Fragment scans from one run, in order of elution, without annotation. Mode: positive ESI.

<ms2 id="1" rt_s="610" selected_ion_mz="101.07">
<mz_array>101.071 101.035 101.108 101.079</mz_array>
<intensity_array>1.00 0.70 0.27 0.19</intensity_array>
</ms2>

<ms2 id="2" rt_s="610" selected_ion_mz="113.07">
<mz_array>113.071 104.048</mz_array>
<intensity_array>1.00 0.03</intensity_array>
</ms2>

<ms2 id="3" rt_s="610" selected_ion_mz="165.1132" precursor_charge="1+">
<mz_array>165.114 124.087 148.087 122.071 125.095 111.092 123.092 123.067 107.061 138.103 119.086 137.060 111.079 124.051</mz_array>
<intensity_array>1.00 0.65 0.34 0.20 0.14 0.12 0.11 0.10 0.10 0.08 0.07 0.06 0.05 0.05</intensity_array>
</ms2>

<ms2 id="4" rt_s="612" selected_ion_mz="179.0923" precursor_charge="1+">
<mz_array>137.082 179.093 138.102 162.102 136.087 120.056 110.071 124.087 111.091 161.082 155.974 121.076 138.066</mz_array>
<intensity_array>1.00 0.20 0.07 0.05 0.04 0.04 0.04 0.03 0.03 0.02 0.01 0.01 0.01</intensity_array>
</ms2>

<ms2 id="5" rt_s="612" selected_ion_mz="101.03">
<mz_array>101.071 101.035 101.108 101.079</mz_array>
<intensity_array>1.00 0.73 0.19 0.17</intensity_array>
</ms2>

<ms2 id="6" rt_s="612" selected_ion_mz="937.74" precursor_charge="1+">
<mz_array>937.741 229.001 655.490 657.505 601.479 214.985 213.006 247.012 599.463 232.997 319.224 197.011 198.991 435.278</mz_array>
<intensity_array>1.00 0.33 0.31 0.30 0.15 0.13 0.10 0.09 0.08 0.06 0.06 0.05 0.05 0.03</intensity_array>
</ms2>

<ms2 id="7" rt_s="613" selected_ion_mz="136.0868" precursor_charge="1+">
<mz_array>136.087 109.076 119.061 107.061 109.011 121.064 108.056</mz_array>
<intensity_array>1.00 0.27 0.09 0.02 0.02 0.02 0.01</intensity_array>
</ms2>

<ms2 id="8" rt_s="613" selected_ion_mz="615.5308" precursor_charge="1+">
<mz_array>615.536 333.276 291.858 282.058 530.304 264.179 244.752</mz_array>
<intensity_array>1.00 0.23 0.08 0.07 0.07 0.07 0.06</intensity_array>
</ms2>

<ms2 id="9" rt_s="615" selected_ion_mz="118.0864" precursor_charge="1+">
<mz_array>118.086 100.113</mz_array>
<intensity_array>1.00 0.14</intensity_array>
</ms2>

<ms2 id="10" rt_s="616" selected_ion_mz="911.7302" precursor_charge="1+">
<mz_array>911.728 631.489 655.487 599.463 575.464 319.224 336.223 654.478 335.219 375.252 630.474 337.226 397.462 783.898</mz_array>
<intensity_array>1.00 0.35 0.14 0.06 0.03 0.03 0.02 0.02 0.02 0.01 0.01 0.01 0.01 0.01</intensity_array>
</ms2>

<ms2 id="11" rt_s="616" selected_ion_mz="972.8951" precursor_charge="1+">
<mz_array>229.001 937.861 214.986 213.007 197.011 247.011 435.277 232.996 198.991 248.990 230.981 449.295 426.091 780.820</mz_array>
<intensity_array>1.00 0.70 0.35 0.34 0.21 0.18 0.14 0.10 0.10 0.06 0.06 0.06 0.03 0.03</intensity_array>
</ms2>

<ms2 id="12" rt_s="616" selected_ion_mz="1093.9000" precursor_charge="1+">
<mz_array>229.002 602.487 770.673 213.006 601.484 281.105 214.985 171.013 230.002 283.083 232.998 254.962 325.078 255.000</mz_array>
<intensity_array>1.00 0.55 0.36 0.36 0.30 0.27 0.24 0.12 0.11 0.11 0.10 0.10 0.10 0.10</intensity_array>
</ms2>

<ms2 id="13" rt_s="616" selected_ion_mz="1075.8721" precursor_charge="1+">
<mz_array>229.001 601.485 213.006 214.986 171.014 769.677 247.012 197.012 281.104 267.090 325.077 232.997 433.297 297.100</mz_array>
<intensity_array>1.00 0.55 0.46 0.32 0.30 0.28 0.25 0.22 0.22 0.20 0.18 0.16 0.14 0.14</intensity_array>
</ms2>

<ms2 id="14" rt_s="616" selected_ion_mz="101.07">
<mz_array>101.071 101.035 101.108 101.079</mz_array>
<intensity_array>1.00 0.65 0.27 0.24</intensity_array>
</ms2>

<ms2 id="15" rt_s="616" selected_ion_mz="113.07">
<mz_array>113.108 113.090 113.071 113.060 113.084</mz_array>
<intensity_array>1.00 0.93 0.75 0.19 0.13</intensity_array>
</ms2>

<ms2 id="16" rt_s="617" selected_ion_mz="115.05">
<mz_array>115.050 100.137</mz_array>
<intensity_array>1.00 0.06</intensity_array>
</ms2>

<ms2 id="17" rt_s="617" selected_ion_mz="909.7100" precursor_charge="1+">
<mz_array>909.714 335.219 653.474 629.475 575.502 597.485 653.360 135.117 264.113 273.998 296.747 263.236 334.362</mz_array>
<intensity_array>1.00 0.52 0.49 0.34 0.04 0.03 0.01 0.01 0.01 0.01 0.01 0.01 0.01</intensity_array>
</ms2>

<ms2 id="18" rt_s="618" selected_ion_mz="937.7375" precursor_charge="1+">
<mz_array>937.742 655.489 229.001 657.505 214.986 213.006 247.012 599.466 232.997 601.480 197.011 198.991 319.224 435.277</mz_array>
<intensity_array>1.00 0.28 0.26 0.22 0.10 0.08 0.07 0.05 0.05 0.04 0.04 0.04 0.03 0.02</intensity_array>
</ms2>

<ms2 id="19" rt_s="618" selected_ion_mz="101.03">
<mz_array>101.071 101.035 101.079 101.108</mz_array>
<intensity_array>1.00 0.73 0.25 0.25</intensity_array>
</ms2>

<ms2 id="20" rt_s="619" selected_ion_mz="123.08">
<mz_array>123.079 123.092 123.067 123.117</mz_array>
<intensity_array>1.00 0.75 0.15 0.08</intensity_array>
</ms2>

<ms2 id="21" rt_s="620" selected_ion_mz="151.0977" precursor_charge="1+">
<mz_array>151.098 111.079 110.072 124.087 107.086 134.071 109.076 109.101 109.065 105.070 123.080 133.101 108.056 107.061</mz_array>
<intensity_array>1.00 0.71 0.51 0.15 0.14 0.09 0.07 0.04 0.04 0.03 0.02 0.01 0.01 0.01</intensity_array>
</ms2>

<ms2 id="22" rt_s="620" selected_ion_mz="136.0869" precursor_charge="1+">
<mz_array>136.087 109.076 119.060 109.011 121.089 108.056 107.060 108.089 108.081 116.985</mz_array>
<intensity_array>1.00 0.29 0.08 0.02 0.02 0.02 0.01 0.01 0.01 0.01</intensity_array>
</ms2>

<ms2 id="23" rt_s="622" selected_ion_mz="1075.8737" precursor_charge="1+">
<mz_array>229.001 601.486 171.014 213.006 769.677 214.986 247.011 197.011 267.089 281.106 325.077 232.997 254.962 283.085</mz_array>
<intensity_array>1.00 0.55 0.31 0.29 0.29 0.27 0.26 0.25 0.20 0.20 0.19 0.16 0.14 0.14</intensity_array>
</ms2>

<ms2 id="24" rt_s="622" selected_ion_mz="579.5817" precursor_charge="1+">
<mz_array>310.310 296.294 324.324 282.278 295.310 323.341 313.321 341.352 324.290 540.688 238.975 369.977 446.287</mz_array>
<intensity_array>1.00 0.79 0.66 0.60 0.54 0.39 0.31 0.30 0.10 0.06 0.06 0.06 0.05</intensity_array>
</ms2>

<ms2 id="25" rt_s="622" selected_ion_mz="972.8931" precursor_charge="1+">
<mz_array>229.001 937.861 214.986 213.007 247.011 197.011 435.278 232.996 449.292 198.991 248.990 230.980 834.147 970.127</mz_array>
<intensity_array>1.00 0.97 0.45 0.36 0.26 0.22 0.21 0.16 0.14 0.11 0.06 0.05 0.04 0.04</intensity_array>
</ms2>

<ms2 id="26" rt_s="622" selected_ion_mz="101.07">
<mz_array>101.071 101.035 101.108 101.079</mz_array>
<intensity_array>1.00 0.62 0.26 0.18</intensity_array>
</ms2>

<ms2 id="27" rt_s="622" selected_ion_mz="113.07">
<mz_array>113.107 113.090 113.071 113.060 113.084</mz_array>
<intensity_array>1.00 0.99 0.89 0.19 0.16</intensity_array>
</ms2>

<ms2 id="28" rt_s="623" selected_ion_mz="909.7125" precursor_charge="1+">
<mz_array>909.714 335.219 653.474 629.474 575.504 597.488 375.251 109.101 317.208 647.959 653.363 225.822 247.177</mz_array>
<intensity_array>1.00 0.66 0.48 0.30 0.04 0.01 0.01 0.01 0.01 0.01 0.01 0.01 0.01</intensity_array>
</ms2>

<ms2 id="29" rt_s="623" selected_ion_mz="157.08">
<mz_array>115.964 157.084 133.975 139.111 111.075 121.102 111.118 111.092</mz_array>
<intensity_array>1.00 0.77 0.25 0.12 0.05 0.04 0.04 0.04</intensity_array>
</ms2>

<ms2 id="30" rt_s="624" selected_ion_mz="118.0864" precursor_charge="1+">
<mz_array>118.086 100.113</mz_array>
<intensity_array>1.00 0.14</intensity_array>
</ms2>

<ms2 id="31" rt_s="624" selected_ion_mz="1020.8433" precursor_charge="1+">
<mz_array>229.001 601.484 769.672 213.006 254.997 214.986 197.011 267.090 281.105 240.984 283.084 339.093 247.012 254.964</mz_array>
<intensity_array>1.00 0.86 0.70 0.34 0.27 0.27 0.22 0.22 0.13 0.12 0.11 0.11 0.11 0.11</intensity_array>
</ms2>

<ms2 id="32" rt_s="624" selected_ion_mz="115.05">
<mz_array>115.095 115.050 115.076 115.123 115.087</mz_array>
<intensity_array>1.00 0.59 0.20 0.20 0.17</intensity_array>
</ms2>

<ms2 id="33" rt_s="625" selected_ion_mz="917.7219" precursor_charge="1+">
<mz_array>917.718 637.480 319.223 621.484 599.502 582.396 573.657 335.060 123.117</mz_array>
<intensity_array>1.00 0.81 0.17 0.08 0.06 0.04 0.04 0.04 0.04</intensity_array>
</ms2>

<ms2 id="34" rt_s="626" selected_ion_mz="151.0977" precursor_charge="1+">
<mz_array>151.098 111.079 110.072 124.087 107.086 134.071 109.076 109.101 105.070 109.065 133.101 123.080 107.061 123.117</mz_array>
<intensity_array>1.00 0.71 0.53 0.15 0.14 0.11 0.09 0.04 0.04 0.03 0.02 0.01 0.01 0.01</intensity_array>
</ms2>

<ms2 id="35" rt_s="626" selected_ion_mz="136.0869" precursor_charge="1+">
<mz_array>136.087 109.076 119.060 109.011 107.074 107.061 121.065</mz_array>
<intensity_array>1.00 0.26 0.06 0.03 0.02 0.01 0.01</intensity_array>
</ms2>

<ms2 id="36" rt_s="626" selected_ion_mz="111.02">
<mz_array>111.092 110.071 111.068 111.055</mz_array>
<intensity_array>1.00 0.05 0.02 0.01</intensity_array>
</ms2>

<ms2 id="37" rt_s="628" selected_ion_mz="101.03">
<mz_array>101.071 101.035 101.108 101.079</mz_array>
<intensity_array>1.00 0.73 0.19 0.18</intensity_array>
</ms2>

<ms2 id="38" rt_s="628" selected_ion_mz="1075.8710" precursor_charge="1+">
<mz_array>229.001 601.487 213.006 214.985 247.011 769.676 171.013 325.077 267.089 281.105 254.962 283.085 197.012 232.996</mz_array>
<intensity_array>1.00 0.52 0.32 0.31 0.23 0.21 0.20 0.19 0.18 0.17 0.15 0.15 0.14 0.14</intensity_array>
</ms2>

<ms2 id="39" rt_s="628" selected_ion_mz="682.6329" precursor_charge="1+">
<mz_array>262.252 280.263 298.273 664.620 646.612 245.227 263.238 250.252 121.101 119.086 260.199 133.102 181.972 109.101</mz_array>
<intensity_array>1.00 0.81 0.35 0.33 0.31 0.11 0.10 0.10 0.08 0.08 0.05 0.05 0.05 0.05</intensity_array>
</ms2>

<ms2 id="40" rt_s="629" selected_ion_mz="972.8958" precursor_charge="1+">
<mz_array>229.001 937.862 214.986 213.006 247.012 197.011 435.275 232.996 451.271 198.991 449.292 230.981 231.017 308.237</mz_array>
<intensity_array>1.00 0.77 0.37 0.30 0.24 0.19 0.14 0.12 0.06 0.06 0.06 0.04 0.03 0.03</intensity_array>
</ms2>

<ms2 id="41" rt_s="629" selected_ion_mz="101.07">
<mz_array>101.071 101.035 101.108 101.079</mz_array>
<intensity_array>1.00 0.66 0.26 0.23</intensity_array>
</ms2>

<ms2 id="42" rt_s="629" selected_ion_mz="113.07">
<mz_array>113.107 113.090 113.071 113.060 113.084</mz_array>
<intensity_array>1.00 0.92 0.72 0.16 0.13</intensity_array>
</ms2>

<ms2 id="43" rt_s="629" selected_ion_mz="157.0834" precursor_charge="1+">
<mz_array>157.084 115.964 133.975 139.112 111.075 111.092</mz_array>
<intensity_array>1.00 0.96 0.20 0.10 0.05 0.04</intensity_array>
</ms2>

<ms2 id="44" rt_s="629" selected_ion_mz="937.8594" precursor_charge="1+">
<mz_array>229.001 214.985 213.007 247.011 197.011 232.997 657.507 198.991 339.251 435.275 230.981 248.991 231.018 639.492</mz_array>
<intensity_array>1.00 0.41 0.33 0.24 0.20 0.17 0.16 0.12 0.11 0.08 0.08 0.05 0.04 0.04</intensity_array>
</ms2>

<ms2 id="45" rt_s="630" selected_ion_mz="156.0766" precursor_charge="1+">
<mz_array>110.072 139.074 114.067 156.080 139.123 147.096 138.066 127.953</mz_array>
<intensity_array>1.00 0.19 0.12 0.10 0.02 0.02 0.02 0.02</intensity_array>
</ms2>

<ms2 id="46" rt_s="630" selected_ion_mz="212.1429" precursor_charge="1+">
<mz_array>212.143 181.101 120.081 197.132</mz_array>
<intensity_array>1.00 0.31 0.25 0.06</intensity_array>
</ms2>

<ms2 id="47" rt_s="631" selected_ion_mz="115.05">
<mz_array>115.050 109.149</mz_array>
<intensity_array>1.00 0.07</intensity_array>
</ms2>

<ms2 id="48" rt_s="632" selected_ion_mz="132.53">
<mz_array>117.960 118.968 113.964 115.964 112.036 105.070 101.011 118.960 102.957</mz_array>
<intensity_array>1.00 0.29 0.19 0.06 0.05 0.05 0.04 0.04 0.02</intensity_array>
</ms2>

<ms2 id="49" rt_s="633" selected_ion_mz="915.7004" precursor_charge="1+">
<mz_array>915.704 635.465 637.476 319.224 317.208 107.086 246.825 616.081 170.114 356.050 666.770 467.905 541.084 235.263</mz_array>
<intensity_array>1.00 0.65 0.33 0.31 0.26 0.04 0.04 0.04 0.04 0.04 0.04 0.04 0.03 0.03</intensity_array>
</ms2>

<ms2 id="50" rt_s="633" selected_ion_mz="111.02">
<mz_array>111.092 110.072 111.068 111.055 111.044</mz_array>
<intensity_array>1.00 0.05 0.02 0.01 0.01</intensity_array>
</ms2>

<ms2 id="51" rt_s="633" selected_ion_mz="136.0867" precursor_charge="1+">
<mz_array>136.087 109.076 119.061 107.061 105.092 109.011</mz_array>
<intensity_array>1.00 0.29 0.08 0.02 0.01 0.01</intensity_array>
</ms2>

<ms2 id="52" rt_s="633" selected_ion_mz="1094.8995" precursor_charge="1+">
<mz_array>229.001 601.486 214.986 769.671 602.488 213.007 603.483 281.106 771.672 197.012 267.089 433.298 171.015 247.012</mz_array>
<intensity_array>1.00 0.56 0.34 0.33 0.32 0.28 0.25 0.22 0.20 0.12 0.11 0.11 0.10 0.10</intensity_array>
</ms2>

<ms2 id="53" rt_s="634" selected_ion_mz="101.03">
<mz_array>101.071 101.035 101.079 101.108</mz_array>
<intensity_array>1.00 0.69 0.16 0.15</intensity_array>
</ms2>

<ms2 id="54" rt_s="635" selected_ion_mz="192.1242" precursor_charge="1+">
<mz_array>192.124 151.098 110.072 175.098 111.079 150.102 109.076 152.106 124.088 134.071 149.082 112.087 133.076 165.112</mz_array>
<intensity_array>1.00 0.48 0.42 0.29 0.24 0.21 0.18 0.16 0.08 0.07 0.07 0.06 0.05 0.04</intensity_array>
</ms2>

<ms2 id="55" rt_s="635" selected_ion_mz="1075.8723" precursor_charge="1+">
<mz_array>229.001 601.486 769.677 247.012 213.006 171.014 214.986 267.089 281.106 197.011 254.962 283.085 232.997 325.078</mz_array>
<intensity_array>1.00 0.65 0.35 0.33 0.31 0.31 0.29 0.22 0.18 0.16 0.16 0.15 0.15 0.15</intensity_array>
</ms2>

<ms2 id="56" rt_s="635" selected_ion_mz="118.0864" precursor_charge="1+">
<mz_array>118.086 100.112</mz_array>
<intensity_array>1.00 0.18</intensity_array>
</ms2>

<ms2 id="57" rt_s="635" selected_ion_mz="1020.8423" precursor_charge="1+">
<mz_array>229.001 601.486 769.673 213.006 325.077 247.012 281.105 214.986 197.012 283.084 254.998 267.089 232.995 240.982</mz_array>
<intensity_array>1.00 0.85 0.52 0.32 0.26 0.23 0.23 0.22 0.21 0.16 0.16 0.10 0.10 0.09</intensity_array>
</ms2>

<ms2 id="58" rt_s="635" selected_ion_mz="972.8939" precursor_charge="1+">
<mz_array>229.001 937.861 214.985 213.006 247.012 197.011 232.996 435.277 198.990 449.291 248.990 451.277 882.638 487.721</mz_array>
<intensity_array>1.00 0.87 0.47 0.32 0.26 0.21 0.15 0.14 0.14 0.06 0.04 0.04 0.03 0.03</intensity_array>
</ms2>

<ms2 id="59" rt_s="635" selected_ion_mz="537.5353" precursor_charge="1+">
<mz_array>282.279 281.295 299.305 299.061 300.062 281.265</mz_array>
<intensity_array>1.00 0.22 0.14 0.02 0.02 0.01</intensity_array>
</ms2>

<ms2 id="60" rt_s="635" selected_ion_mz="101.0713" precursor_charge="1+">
<mz_array>101.071 101.035 101.108 101.079</mz_array>
<intensity_array>1.00 0.72 0.25 0.19</intensity_array>
</ms2>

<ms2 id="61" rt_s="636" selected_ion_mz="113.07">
<mz_array>113.090 113.107 113.071 113.060 113.084 113.023</mz_array>
<intensity_array>1.00 0.97 0.92 0.21 0.20 0.03</intensity_array>
</ms2>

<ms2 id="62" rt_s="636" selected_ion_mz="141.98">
<mz_array>100.051 118.967 100.087 113.964 125.107 100.957 101.071 112.087 125.071 111.092 131.974 124.087 141.983 116.972</mz_array>
<intensity_array>1.00 0.61 0.17 0.11 0.10 0.06 0.05 0.02 0.02 0.02 0.02 0.01 0.01 0.01</intensity_array>
</ms2>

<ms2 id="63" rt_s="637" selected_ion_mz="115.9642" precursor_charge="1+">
<mz_array>116.144 116.107 115.964 116.071</mz_array>
<intensity_array>1.00 0.42 0.17 0.10</intensity_array>
</ms2>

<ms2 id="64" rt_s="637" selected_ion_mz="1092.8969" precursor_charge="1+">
<mz_array>229.001 601.485 769.671 213.006 247.011 214.986 281.105 171.013 433.296 325.077 267.090 197.011 435.278 232.996</mz_array>
<intensity_array>1.00 0.84 0.54 0.30 0.26 0.25 0.24 0.19 0.16 0.11 0.11 0.10 0.09 0.09</intensity_array>
</ms2>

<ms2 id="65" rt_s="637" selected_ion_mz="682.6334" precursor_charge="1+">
<mz_array>262.253 280.263 298.274 646.617 664.625 263.236 133.101 245.226 119.086 109.101 107.086 250.252 121.101 105.070</mz_array>
<intensity_array>1.00 0.70 0.36 0.27 0.23 0.17 0.13 0.08 0.07 0.07 0.06 0.06 0.05 0.04</intensity_array>
</ms2>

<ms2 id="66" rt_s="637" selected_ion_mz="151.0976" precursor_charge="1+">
<mz_array>151.098 111.079 110.072 107.086 124.087 134.071 109.076 109.101 109.065 105.070 133.101 123.117 123.080 113.964</mz_array>
<intensity_array>1.00 0.75 0.50 0.16 0.12 0.11 0.09 0.04 0.03 0.03 0.03 0.02 0.01 0.01</intensity_array>
</ms2>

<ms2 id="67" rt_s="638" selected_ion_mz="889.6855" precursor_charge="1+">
<mz_array>889.688 317.208 611.465 633.449 595.468 573.488 109.101 304.281 166.964 404.095 104.040</mz_array>
<intensity_array>1.00 0.51 0.36 0.36 0.10 0.04 0.04 0.03 0.02 0.02 0.02</intensity_array>
</ms2>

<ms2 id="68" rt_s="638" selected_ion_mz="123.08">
<mz_array>123.080 123.092 123.117</mz_array>
<intensity_array>1.00 0.81 0.16</intensity_array>
</ms2>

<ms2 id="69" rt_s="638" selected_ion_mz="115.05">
<mz_array>115.095 115.050 115.087 115.123</mz_array>
<intensity_array>1.00 0.56 0.28 0.19</intensity_array>
</ms2>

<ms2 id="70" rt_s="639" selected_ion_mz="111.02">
<mz_array>111.092 110.072 111.068 111.056</mz_array>
<intensity_array>1.00 0.04 0.03 0.01</intensity_array>
</ms2>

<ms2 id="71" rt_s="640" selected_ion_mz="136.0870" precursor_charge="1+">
<mz_array>136.087 109.076 119.061 109.011 107.061 120.971</mz_array>
<intensity_array>1.00 0.32 0.09 0.02 0.02 0.01</intensity_array>
</ms2>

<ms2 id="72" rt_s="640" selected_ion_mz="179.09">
<mz_array>137.082 179.093 120.056 162.103 138.102 110.072 136.087 161.082 111.092 155.974 138.066</mz_array>
<intensity_array>1.00 0.21 0.05 0.05 0.05 0.04 0.03 0.03 0.02 0.01 0.01</intensity_array>
</ms2>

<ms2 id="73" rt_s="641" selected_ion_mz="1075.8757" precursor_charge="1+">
<mz_array>229.001 601.488 213.007 214.985 247.012 171.014 769.671 197.012 267.090 281.105 255.000 254.963 232.996 240.983</mz_array>
<intensity_array>1.00 0.48 0.36 0.34 0.32 0.28 0.25 0.23 0.20 0.19 0.18 0.17 0.16 0.09</intensity_array>
</ms2>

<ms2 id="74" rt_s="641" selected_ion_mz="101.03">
<mz_array>101.071 101.035 101.079 101.108</mz_array>
<intensity_array>1.00 0.73 0.23 0.22</intensity_array>
</ms2>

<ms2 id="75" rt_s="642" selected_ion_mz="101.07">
<mz_array>101.071 101.035 101.108 101.079</mz_array>
<intensity_array>1.00 0.63 0.27 0.20</intensity_array>
</ms2>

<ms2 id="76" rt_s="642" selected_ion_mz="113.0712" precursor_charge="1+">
<mz_array>113.090 113.107 113.071 113.060</mz_array>
<intensity_array>1.00 0.97 0.89 0.18</intensity_array>
</ms2>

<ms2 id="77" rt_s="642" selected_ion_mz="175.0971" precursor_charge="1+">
<mz_array>175.098 134.071 148.087 135.079 107.060 130.032 131.085 158.071 133.102 110.127</mz_array>
<intensity_array>1.00 0.37 0.20 0.17 0.07 0.06 0.05 0.05 0.05 0.04</intensity_array>
</ms2>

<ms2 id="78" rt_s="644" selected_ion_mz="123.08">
<mz_array>123.079 105.027</mz_array>
<intensity_array>1.00 0.02</intensity_array>
</ms2>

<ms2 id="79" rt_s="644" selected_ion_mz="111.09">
<mz_array>111.092 110.072 111.068</mz_array>
<intensity_array>1.00 0.04 0.02</intensity_array>
</ms2>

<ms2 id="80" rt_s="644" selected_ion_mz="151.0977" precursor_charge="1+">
<mz_array>151.098 111.079 110.072 107.086 124.087 134.071 109.076 109.101 109.065 105.070 107.060 133.101 108.056 123.080</mz_array>
<intensity_array>1.00 0.66 0.46 0.12 0.12 0.10 0.07 0.04 0.03 0.03 0.02 0.02 0.01 0.01</intensity_array>
</ms2>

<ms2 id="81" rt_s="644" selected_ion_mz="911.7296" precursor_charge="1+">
<mz_array>911.730 337.234 655.490 631.491 895.206 340.249 454.185 173.890</mz_array>
<intensity_array>1.00 0.39 0.32 0.22 0.03 0.03 0.03 0.02</intensity_array>
</ms2>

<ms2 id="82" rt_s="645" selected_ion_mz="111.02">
<mz_array>111.092 110.072 111.068 111.056 111.044</mz_array>
<intensity_array>1.00 0.05 0.03 0.01 0.01</intensity_array>
</ms2>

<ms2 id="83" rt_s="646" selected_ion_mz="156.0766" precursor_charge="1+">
<mz_array>110.072 139.074 114.067 156.080</mz_array>
<intensity_array>1.00 0.28 0.13 0.13</intensity_array>
</ms2>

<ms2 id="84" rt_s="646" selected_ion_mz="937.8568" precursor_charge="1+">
<mz_array>229.001 214.986 213.006 247.012 197.012 232.996 198.991 657.507 655.490 337.234 248.991 230.981 210.991 435.279</mz_array>
<intensity_array>1.00 0.44 0.33 0.24 0.19 0.18 0.14 0.11 0.11 0.11 0.08 0.04 0.03 0.03</intensity_array>
</ms2>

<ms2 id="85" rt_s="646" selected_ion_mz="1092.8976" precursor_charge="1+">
<mz_array>229.001 601.486 769.674 213.007 247.012 214.985 281.106 171.014 267.090 232.995 433.296 197.011 297.100 339.091</mz_array>
<intensity_array>1.00 0.76 0.46 0.32 0.25 0.24 0.22 0.21 0.20 0.14 0.09 0.08 0.08 0.08</intensity_array>
</ms2>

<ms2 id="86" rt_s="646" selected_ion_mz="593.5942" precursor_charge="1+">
<mz_array>310.310 309.326 327.336 282.279 166.921 419.274</mz_array>
<intensity_array>1.00 0.22 0.11 0.02 0.01 0.01</intensity_array>
</ms2>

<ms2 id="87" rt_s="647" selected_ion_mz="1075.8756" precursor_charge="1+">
<mz_array>229.001 601.485 214.986 213.007 769.674 247.012 171.014 254.999 281.106 267.088 325.077 283.085 232.996 254.962</mz_array>
<intensity_array>1.00 0.47 0.32 0.32 0.28 0.26 0.25 0.21 0.20 0.20 0.20 0.18 0.14 0.14</intensity_array>
</ms2>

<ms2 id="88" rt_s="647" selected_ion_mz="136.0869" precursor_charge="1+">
<mz_array>136.087 109.076 119.060 109.011 121.089 107.061 101.893</mz_array>
<intensity_array>1.00 0.28 0.07 0.02 0.01 0.01 0.01</intensity_array>
</ms2>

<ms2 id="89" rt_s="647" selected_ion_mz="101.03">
<mz_array>101.071 101.035 101.108 101.079</mz_array>
<intensity_array>1.00 0.69 0.30 0.20</intensity_array>
</ms2>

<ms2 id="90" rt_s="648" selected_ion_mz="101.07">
<mz_array>101.071 101.035 101.108 101.079</mz_array>
<intensity_array>1.00 0.61 0.22 0.21</intensity_array>
</ms2>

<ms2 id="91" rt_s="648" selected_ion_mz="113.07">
<mz_array>113.108 113.090 113.071 113.060 113.084 111.920</mz_array>
<intensity_array>1.00 0.89 0.77 0.20 0.16 0.03</intensity_array>
</ms2>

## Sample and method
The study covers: Homo sapiens, Felis catus
MS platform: qExactive
Sample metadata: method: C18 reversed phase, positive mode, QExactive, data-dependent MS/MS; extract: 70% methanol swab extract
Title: Fermentation Festival Samples GNPS
Accession: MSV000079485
